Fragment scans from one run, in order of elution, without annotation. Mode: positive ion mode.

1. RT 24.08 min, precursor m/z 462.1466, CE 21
57.641 (85), 60.649 (86), 63.682 (100), 91.850 (78), 115.303 (91), 198.272 (82), 261.328 (89), 302.136 (80), 304.610 (99), 369.778 (94), 405.643 (89)

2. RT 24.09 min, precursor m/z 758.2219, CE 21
93.939 (3), 149.045 (7), 167.055 (7), 184.073 (11), 221.084 (4), 225.043 (5), 236.090 (3), 239.095 (6), 281.052 (9), 299.061 (32), 344.976 (4), 355.069 (15), 359.028 (14), 415.037 (13), 429.089 (13), 457.424 (3), 475.004 (3), 503.108 (13), 642.977 (3), 758.222 (100)

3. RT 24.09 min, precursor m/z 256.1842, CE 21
167.895 (2), 194.009 (14), 202.918 (2), 226.174 (1), 256.184 (100)

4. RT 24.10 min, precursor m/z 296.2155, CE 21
70.928 (6), 75.017 (7), 90.977 (11), 109.902 (7), 125.107 (21), 137.059 (6), 149.052 (8), 170.928 (6), 203.085 (41), 207.185 (42), 296.215 (100)

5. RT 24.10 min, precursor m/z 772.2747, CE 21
92.926 (17), 203.085 (100), 249.754 (18), 444.714 (21), 734.702 (21), 743.151 (16), 772.275 (38)

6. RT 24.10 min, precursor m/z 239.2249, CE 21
70.082 (36), 89.060 (65), 96.894 (37), 102.128 (100), 132.114 (44), 133.086 (49), 188.232 (45)

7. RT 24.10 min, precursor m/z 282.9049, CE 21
97.858 (19), 129.991 (18), 203.086 (100), 278.740 (20)

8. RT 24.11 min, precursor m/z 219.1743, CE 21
70.923 (6), 203.085 (44), 209.983 (6), 219.174 (100)

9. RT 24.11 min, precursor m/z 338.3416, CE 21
99.867 (9), 108.051 (10), 116.030 (9), 241.776 (10), 338.342 (100)

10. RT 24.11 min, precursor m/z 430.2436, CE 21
98.984 (30), 158.964 (43), 203.085 (100), 238.727 (19), 422.264 (20)

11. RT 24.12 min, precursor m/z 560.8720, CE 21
60.070 (59), 71.066 (57), 158.964 (100), 167.834 (59), 228.236 (55), 281.768 (59)

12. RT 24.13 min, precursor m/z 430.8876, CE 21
62.995 (19), 90.948 (26), 98.984 (33), 158.964 (27), 179.123 (19), 203.085 (100), 241.199 (17)

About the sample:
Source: Homo sapiens; human cytomegalovirus
MS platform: Thermo Orbitrap Exploris 240
Preparation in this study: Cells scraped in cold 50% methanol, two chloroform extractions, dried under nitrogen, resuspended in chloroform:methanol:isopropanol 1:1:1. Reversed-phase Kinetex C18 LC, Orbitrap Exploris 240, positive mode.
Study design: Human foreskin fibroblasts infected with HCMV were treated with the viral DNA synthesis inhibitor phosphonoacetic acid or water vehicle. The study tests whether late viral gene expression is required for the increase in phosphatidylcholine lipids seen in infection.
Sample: treatment: HCMV infection with phosphonoacetic acid; material: cultured primary fibroblast cells; dose: 100 ug/mL; strain: primary human foreskin fibroblasts (HFF); method: positive mode, reversed phase C18; time: 72 hours post infection
Project: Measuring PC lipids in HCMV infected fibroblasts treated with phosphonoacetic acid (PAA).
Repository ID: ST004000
